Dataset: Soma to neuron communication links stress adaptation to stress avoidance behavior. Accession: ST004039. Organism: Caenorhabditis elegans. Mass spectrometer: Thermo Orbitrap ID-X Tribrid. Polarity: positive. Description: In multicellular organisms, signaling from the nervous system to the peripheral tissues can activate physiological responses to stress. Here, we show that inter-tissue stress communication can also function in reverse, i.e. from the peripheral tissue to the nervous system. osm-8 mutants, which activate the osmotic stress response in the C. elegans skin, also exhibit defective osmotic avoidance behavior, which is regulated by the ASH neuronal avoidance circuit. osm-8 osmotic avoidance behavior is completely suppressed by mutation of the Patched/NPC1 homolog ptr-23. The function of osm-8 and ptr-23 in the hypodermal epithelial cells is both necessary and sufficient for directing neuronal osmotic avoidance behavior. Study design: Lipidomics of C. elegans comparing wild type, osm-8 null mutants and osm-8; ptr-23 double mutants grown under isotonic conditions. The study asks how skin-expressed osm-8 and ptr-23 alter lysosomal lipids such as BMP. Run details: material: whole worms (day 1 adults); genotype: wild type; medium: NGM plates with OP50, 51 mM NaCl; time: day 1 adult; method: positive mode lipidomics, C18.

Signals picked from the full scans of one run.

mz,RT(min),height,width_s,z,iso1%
725.6653,18.31,2.3e6,6,1,55
742.6925,18.31,1.4e6,6,1,56
947.2861,18.31,1.2e6,6,1,95
732.6133,18.31,9.9e5,11,1,49
781.7027,18.31,8.4e5,5,-,-
934.2906,18.31,7.1e5,6,-,-
812.7706,18.31,6.6e5,9,1,67
936.2891,18.31,5.7e5,6,-,-
760.6448,18.31,4.8e5,8,-,-
747.6480,18.31,4.2e5,5,-,-
809.4838,18.31,3.9e5,6,1,64
826.7859,18.31,2.4e5,8,-,-
847.6640,18.31,1.9e5,14,-,-
810.7544,18.34,8.7e5,6,1,46
796.6448,18.34,4.1e5,6,1,50
624.5928,18.37,1.6e6,6,1,36
607.5662,18.37,1.6e6,6,1,43
725.5691,18.37,7.2e5,5,-,-
790.6920,18.37,7.1e5,6,1,58
706.6321,18.37,4.8e5,6,-,-
761.6425,18.37,4.7e5,9,-,-
861.7397,18.37,4.0e5,20,-,-
824.6976,18.37,2.9e5,6,-,-
589.5554,18.37,2.9e5,5,-,-
629.5481,18.37,2.8e5,5,-,-
774.6373,18.37,2.1e5,6,-,-
829.7157,18.39,2.0e6,9,1,51
920.7099,18.39,5.2e5,6,1,61
828.6479,18.42,5.6e5,8,1,53
874.7323,18.44,8.3e5,5,-,-
744.6138,18.44,7.3e5,6,-,-
772.6448,18.44,3.3e5,6,-,-
846.6606,18.44,3.3e5,12,-,-
710.6295,18.47,1.9e6,6,1,48
624.6289,18.47,3.8e5,5,-,-
752.6762,18.47,3.7e5,5,-,-
687.5534,18.47,3.6e5,6,-,-
790.6322,18.47,2.2e5,6,-,-
656.5825,18.49,6.8e5,6,1,46
666.6033,18.49,6.7e5,9,1,45
567.5711,18.49,4.1e5,6,-,-
624.5928,18.52,6.5e5,6,-,-
476.2853,18.52,2.2e5,201,-,-
684.6291,18.54,1.0e6,6,1,59
891.7515,18.54,5.8e5,11,1,60
878.6633,18.54,5.1e5,6,1,57
712.6602,18.54,3.6e5,6,-,-
720.6137,18.57,2.0e6,9,1,47
746.6294,18.57,1.7e6,6,1,52
699.5533,18.57,1.2e6,8,1,45
688.6214,18.57,9.9e5,6,-,-
758.6292,18.57,7.3e5,6,1,50
753.7442,18.57,6.2e5,6,-,-
812.6551,18.57,6.2e5,6,1,67
723.7337,18.57,5.4e5,6,-,-
650.6086,18.57,4.6e5,8,1,42
774.6604,18.57,4.6e5,8,1,55
910.6919,18.57,2.7e5,8,1,80
841.6900,18.57,2.0e5,6,-,-
366.2486,18.57,1.9e5,73,-,-
756.6711,18.59,1.6e6,5,1,41
764.6762,18.59,1.3e6,8,1,56
784.7025,18.59,1.1e6,8,1,53
735.6249,18.59,5.5e5,8,-,-
858.6947,18.59,3.5e5,9,1,62
716.6343,18.59,2.7e5,6,-,-
633.5820,18.59,2.5e5,6,-,-
698.6657,18.62,1.3e6,6,1,53
856.7241,18.62,7.6e5,6,-,-
826.7497,18.62,4.7e5,6,-,-
878.7441,18.62,3.8e5,12,1,47
822.7186,18.62,2.5e5,9,1,59
916.7597,18.62,2.3e5,23,1,65
710.6301,18.64,8.6e5,6,1,56
934.7250,18.64,3.1e5,8,1,53
924.7649,18.64,3.0e5,8,1,54
687.5534,18.64,2.4e5,6,-,-
654.6396,18.67,1.5e6,8,1,48
843.7310,18.67,7.6e5,11,1,55
900.7068,18.70,3.4e5,6,-,-
688.6212,18.72,2.0e6,8,1,44
872.6761,18.72,1.3e6,6,1,76
711.6973,18.72,1.3e6,8,1,44
413.2662,18.72,5.1e5,65,-,-
723.7336,18.75,2.1e6,6,1,50
936.7072,18.75,1.5e6,8,1,72
658.6109,18.75,1.4e6,6,1,39
753.7441,18.75,1.1e6,6,1,54
621.5817,18.75,8.9e5,6,1,36
737.7492,18.75,7.8e5,6,1,61
694.6820,18.75,7.8e5,6,1,43
681.6866,18.75,6.6e5,6,1,50
638.6093,18.75,4.8e5,9,1,47
767.7600,18.75,4.6e5,11,1,58
831.7312,18.75,3.9e5,12,1,69
670.5980,18.77,1.6e6,8,1,44
756.6709,18.77,1.3e6,6,-,-
816.6476,18.77,7.2e5,8,1,51
784.6449,18.77,6.7e5,12,1,52
698.6300,18.77,5.7e5,6,-,-
822.6607,18.77,2.2e5,23,1,68
812.6770,18.77,1.9e5,15,1,63
720.6472,18.80,5.4e5,6,-,-
743.7236,18.80,3.4e5,6,-,-
930.7752,18.80,2.3e5,38,1,67
778.6918,18.82,1.9e6,8,1,53
713.5689,18.82,1.6e6,6,1,45
749.6396,18.82,8.6e5,6,1,44
1030.7834,18.82,7.9e5,6,1,63
792.7075,18.82,6.6e5,8,1,57
1004.7681,18.82,4.0e5,6,-,-
680.6187,18.82,3.6e5,11,-,-
654.6033,18.82,3.2e5,12,-,-
936.7634,18.82,2.8e5,14,1,67
899.7530,18.82,1.8e5,82,-,-
938.7801,18.85,3.6e5,9,1,63
752.6766,18.85,2.3e5,6,-,-
889.7111,18.85,2.1e5,6,-,-
768.7226,18.87,2.2e6,6,1,54
1021.3045,18.87,1.1e6,5,1,100
860.6762,18.87,1.0e6,8,1,65
782.7383,18.87,8.8e5,6,1,57
739.6714,18.87,8.3e5,6,1,67
1008.3098,18.87,8.0e5,5,-,-
703.5998,18.87,6.9e5,6,1,48
1010.3084,18.87,6.7e5,6,-,-
810.6607,18.87,4.0e5,9,-,-
681.6191,18.87,3.6e5,8,-,-
838.7493,18.87,2.8e5,11,1,69
660.6285,18.87,2.3e5,6,-,-
598.5769,18.90,2.1e6,6,1,39
626.6083,18.90,2.0e6,6,1,41
581.5503,18.90,1.7e6,6,1,39
668.6554,18.90,1.2e6,6,1,46
638.6447,18.90,8.2e5,8,1,52
904.7595,18.90,5.3e5,12,1,65
624.5925,18.90,4.3e5,6,-,-
603.5323,18.90,4.3e5,6,-,-
639.6023,18.90,4.1e5,6,-,-
886.6916,18.95,2.1e6,6,1,65
914.7219,18.95,6.7e5,6,1,65
772.6447,18.95,5.4e5,14,1,54
924.7073,18.95,2.6e5,6,-,-
822.7183,18.95,2.2e5,24,-,-
762.6608,18.97,1.6e6,8,1,53
662.6445,18.97,1.0e6,6,-,-
739.5848,18.97,2.9e5,8,-,-
650.6448,19.00,1.7e6,6,1,50
798.6605,19.00,8.8e5,12,1,60
967.6784,19.00,6.3e5,6,1,74
848.6761,19.00,6.0e5,14,1,41
804.7075,19.00,5.1e5,8,1,61
1032.8007,19.00,3.6e5,8,1,66
818.7231,19.00,2.7e5,9,-,-
824.7338,19.00,2.5e5,12,1,39
700.6237,19.02,1.9e6,6,1,52
712.6811,19.02,1.1e6,6,1,41
728.6552,19.02,8.1e5,6,1,54
770.7022,19.02,5.5e5,6,-,-
874.7491,19.02,4.9e5,61,1,72
912.7647,19.02,4.3e5,17,-,-
830.6634,19.02,4.0e5,9,1,45
648.6290,19.02,2.2e5,8,-,-
609.5816,19.05,2.2e6,6,1,42
825.6865,19.05,2.1e6,6,1,58
792.7073,19.05,1.8e6,6,1,54
626.6082,19.05,1.0e6,6,-,-
912.7072,19.05,9.2e5,11,1,70
1018.7833,19.05,7.5e5,8,1,61
727.5846,19.05,7.3e5,6,-,-
838.6820,19.05,7.2e5,6,1,45
806.7231,19.05,6.6e5,8,1,60
631.5635,19.05,3.3e5,5,-,-
803.6145,19.05,3.2e5,6,-,-
339.2892,19.05,3.0e5,9,-,-
436.2541,19.05,3.0e5,184,-,-
654.6399,19.05,2.9e5,5,-,-
668.6190,19.05,2.9e5,12,-,-
446.2748,19.05,2.5e5,212,-,-
952.7966,19.05,2.2e5,30,-,-
872.7336,19.05,1.9e5,68,1,79
688.6237,19.08,1.1e6,5,-,-
918.7749,19.08,7.7e5,17,1,56
725.7493,19.08,5.7e5,6,-,-
837.7365,19.08,2.2e5,15,-,-
438.2697,19.08,1.9e5,170,-,-
874.6916,19.10,2.0e6,9,1,60
766.6918,19.10,1.1e6,6,1,52
701.5689,19.10,5.6e5,6,-,-
753.6967,19.10,4.7e5,6,-,-
780.7070,19.10,4.4e5,8,1,63
798.7543,19.10,4.2e5,6,-,-
893.7633,19.10,2.1e5,26,1,62
642.6033,19.13,3.4e5,6,-,-
903.7259,19.13,2.0e5,12,-,-
812.6547,19.15,2.0e6,6,1,66
864.7649,19.15,1.2e6,12,1,59
702.6367,19.15,1.2e6,8,1,56
628.5875,19.15,8.0e5,6,1,40
725.7130,19.15,7.4e5,11,-,-
767.7596,19.15,6.4e5,11,1,61
810.6598,19.15,4.5e5,8,1,54
683.6743,19.15,4.3e5,6,-,-
836.6760,19.15,4.0e5,15,1,72
737.7493,19.15,3.8e5,9,-,-
788.6762,19.15,3.4e5,21,1,74
781.7751,19.15,2.9e5,6,-,-
840.6864,19.15,2.4e5,9,-,-
674.6445,19.18,1.3e6,6,1,49
760.6446,19.18,1.1e6,20,1,52
702.6757,19.18,6.8e5,6,1,55
684.6136,19.18,5.8e5,11,1,48
744.7227,19.18,5.2e5,6,1,59
652.6243,19.18,3.5e5,8,-,-
758.7392,19.18,2.8e5,6,-,-
596.5975,19.18,2.3e5,9,-,-
626.6081,19.20,7.9e5,6,-,-
856.6788,19.20,7.6e5,8,1,55
783.6480,19.20,3.6e5,6,-,-
950.7232,19.20,3.2e5,9,-,-
862.6916,19.23,1.2e6,14,-,-
727.5845,19.23,7.9e5,8,1,47
834.7182,19.23,3.1e5,12,1,58
864.6995,19.23,2.4e5,15,-,-
792.7073,19.25,1.0e6,8,1,54
694.6343,19.25,2.7e5,6,-,-
814.6908,19.25,2.3e5,15,-,-
900.7646,19.28,9.3e5,9,1,55
967.7551,19.28,7.6e5,11,1,37
906.7751,19.28,6.1e5,21,1,63
787.6637,19.28,4.2e5,26,-,-
943.6786,19.28,2.9e5,6,1,63
944.7916,19.28,2.5e5,18,-,-
979.7507,19.28,2.1e5,6,-,-
776.6765,19.30,1.0e6,8,1,56
728.6907,19.30,2.9e5,12,-,-
753.5998,19.30,2.2e5,8,-,-
755.6657,19.33,1.7e6,6,1,51
719.5946,19.33,1.7e6,6,-,-
798.7332,19.33,1.6e6,5,1,60
740.6540,19.33,9.9e5,5,-,-
739.6640,19.33,8.3e5,8,-,-
698.6305,19.33,7.2e5,8,1,51
780.7073,19.33,6.2e5,8,1,56
676.6237,19.33,4.5e5,6,-,-
813.6795,19.33,3.3e5,8,-,-
715.5858,19.33,3.1e5,8,-,-
726.6605,19.33,3.0e5,5,-,-
862.7488,19.35,1.1e6,15,1,63
992.7699,19.35,1.1e6,6,1,60
676.6599,19.35,1.0e6,5,1,43
863.6949,19.35,7.8e5,14,-,-
684.6135,19.35,5.4e5,6,-,-
920.7904,19.35,4.6e5,30,1,58
808.7026,19.35,2.3e5,12,-,-
824.6760,19.38,1.3e6,8,1,59
1095.3233,19.38,1.1e6,6,1,99
928.7959,19.38,9.7e5,15,1,74
1083.3294,19.38,6.5e5,6,-,-
1008.7990,19.38,4.8e5,6,1,79
926.7231,19.41,1.0e6,8,1,77
700.6599,19.41,8.3e5,6,1,55
770.7388,19.41,3.3e5,6,-,-
982.7827,19.41,2.8e5,14,1,74
895.7363,19.41,1.9e5,9,-,-
812.7330,19.41,1.9e5,9,-,-
662.6447,19.43,1.8e6,8,1,39
868.7173,19.43,1.4e6,6,1,68
732.7226,19.43,9.9e5,8,1,48
813.6077,19.43,6.2e5,6,-,-
690.6760,19.43,5.6e5,8,1,55
746.7380,19.43,5.6e5,6,1,57
855.7067,19.43,5.0e5,6,-,-
848.7332,19.43,4.7e5,38,1,68
645.6179,19.43,3.5e5,8,-,-
344.2430,19.43,2.2e5,72,-,-
870.6941,19.43,2.1e5,8,-,-
896.7488,19.46,2.0e6,6,1,61
652.6602,19.46,1.3e6,8,1,48
914.7805,19.46,7.9e5,46,1,83
786.6604,19.46,7.4e5,27,-,-
867.7056,19.46,2.5e5,6,-,-
850.6914,19.48,1.2e6,15,1,63
1032.7986,19.48,1.1e6,6,1,63
664.6241,19.48,5.6e5,8,1,52
692.6548,19.48,3.2e5,6,-,-
420.2955,19.48,2.4e5,99,-,-
886.7493,19.51,4.2e5,59,1,70
910.7500,19.51,1.9e5,50,-,-
664.6603,19.53,2.3e6,6,1,52
774.6604,19.53,1.4e6,24,1,54
932.7905,19.53,5.9e5,11,1,63
952.7389,19.53,5.3e5,6,-,-
844.6783,19.53,4.4e5,6,-,-
413.2660,19.53,4.1e5,27,-,-
913.7681,19.53,2.8e5,26,-,-
697.6900,19.53,2.1e5,20,-,-
908.7886,19.53,1.9e5,35,-,-
748.6446,19.56,2.4e6,8,1,52
812.6758,19.56,2.0e6,15,1,60
822.7181,19.56,3.3e5,9,1,57
702.6393,19.56,3.1e5,8,-,-
881.6622,19.56,2.0e5,8,-,-
806.7230,19.58,2.1e6,8,1,57
839.6949,19.58,1.4e6,9,-,-
698.6291,19.58,8.8e5,6,1,47
879.7839,19.58,8.3e5,11,-,-
741.6002,19.58,7.8e5,8,1,47
851.7521,19.58,4.4e5,11,-,-
919.6779,19.58,3.1e5,11,-,-
372.2381,19.58,1.9e5,111,-,-
752.6761,19.61,2.1e6,8,1,54
718.6706,19.61,2.0e6,6,1,53
760.7175,19.61,2.0e6,6,1,62
888.7645,19.61,1.5e6,12,1,67
650.6445,19.61,1.3e6,6,1,63
720.7227,19.61,1.1e6,6,1,51
774.7330,19.61,9.4e5,6,-,-
673.6128,19.61,6.0e5,6,-,-
731.6653,19.61,5.2e5,6,-,-
633.6178,19.61,5.1e5,6,-,-
695.5946,19.61,4.7e5,6,-,-
679.6795,19.61,4.3e5,15,-,-
729.6001,19.61,4.0e5,9,1,52
944.7624,19.61,3.3e5,5,-,-
726.6757,19.63,2.6e6,6,1,53
796.7535,19.63,1.2e6,6,1,54
794.7230,19.63,1.0e6,9,1,61
754.7067,19.63,8.9e5,6,-,-
852.7648,19.63,5.1e5,11,1,51
800.6760,19.66,2.4e6,15,1,63
996.7983,19.66,7.5e5,12,1,61
924.7648,19.66,3.5e5,73,1,66
870.7546,19.66,1.9e5,15,-,-
968.7657,19.68,2.1e6,12,1,76
659.6336,19.68,1.9e6,5,-,-
717.6867,19.68,1.5e6,5,-,-
945.6940,19.68,7.9e5,6,1,55
732.7225,19.68,6.1e5,6,-,-
626.6082,19.68,4.4e5,12,-,-
946.8065,19.68,4.3e5,15,1,85
460.2905,19.68,2.3e5,213,-,-
654.6400,19.68,2.0e5,9,-,-
858.6941,19.71,8.4e5,8,1,68
678.6759,19.71,6.9e5,17,-,-
926.7801,19.71,6.6e5,23,1,60
959.8452,19.71,3.3e5,58,-,-
767.6156,19.73,4.9e5,9,-,-
934.8062,19.73,3.6e5,20,1,72
757.6818,19.73,2.2e5,9,-,-
950.7806,19.73,2.1e5,20,-,-
892.7959,19.76,2.4e6,20,1,66
876.7645,19.76,1.5e6,24,1,61
866.7802,19.76,1.2e6,9,1,58
907.6779,19.76,1.1e6,8,1,65
832.7387,19.76,8.5e5,8,1,61
972.8003,19.76,8.4e5,6,1,88
1171.3409,19.76,7.7e5,6,-,-
728.6550,19.76,7.7e5,6,-,-
1169.3415,19.76,6.7e5,6,-,-
986.8163,19.76,6.0e5,12,1,73
652.6239,19.76,5.3e5,11,1,43
972.8578,19.76,5.3e5,12,-,-
388.2694,19.76,4.1e5,183,-,-
944.7526,19.76,3.3e5,8,-,-
722.7023,19.76,2.3e5,8,-,-
1046.8137,19.76,2.0e5,9,-,-
472.3268,19.76,1.9e5,67,-,-
666.6760,19.78,1.4e6,6,1,51
712.6447,19.78,1.2e6,9,1,45
1010.8142,19.78,1.2e6,8,1,60
808.7387,19.78,1.1e6,8,1,65
942.8110,19.78,9.0e5,15,1,77
1016.8034,19.78,8.1e5,6,1,67
994.7852,19.78,7.8e5,9,1,78
767.6953,19.78,6.9e5,8,-,-
1097.9192,19.78,3.5e5,8,1,74
955.8141,19.78,3.4e5,14,-,-
820.7027,19.78,3.1e5,14,1,35
1022.8139,19.78,3.0e5,9,1,72
743.6156,19.78,1.9e5,6,-,-
716.6549,19.81,2.3e6,11,1,51
706.6708,19.81,1.6e6,8,1,53
748.7174,19.81,1.4e6,8,1,62
702.6756,19.81,1.2e6,9,1,49
786.7332,19.81,7.9e5,11,1,52
744.6864,19.81,7.6e5,11,1,56
762.7327,19.81,7.5e5,9,1,60
661.6127,19.81,7.3e5,8,1,43
772.7537,19.81,6.7e5,8,1,58
708.7224,19.81,6.2e5,5,-,-
720.7227,19.81,5.3e5,9,1,62
719.6655,19.81,5.3e5,6,-,-
730.7071,19.81,3.8e5,8,-,-
683.5945,19.81,3.3e5,6,-,-
800.7488,19.81,3.2e5,9,-,-
721.6099,19.81,2.0e5,8,-,-
518.3322,19.81,1.9e5,61,-,-
878.7801,19.84,1.4e6,12,-,-
984.7990,19.84,6.2e5,11,1,68
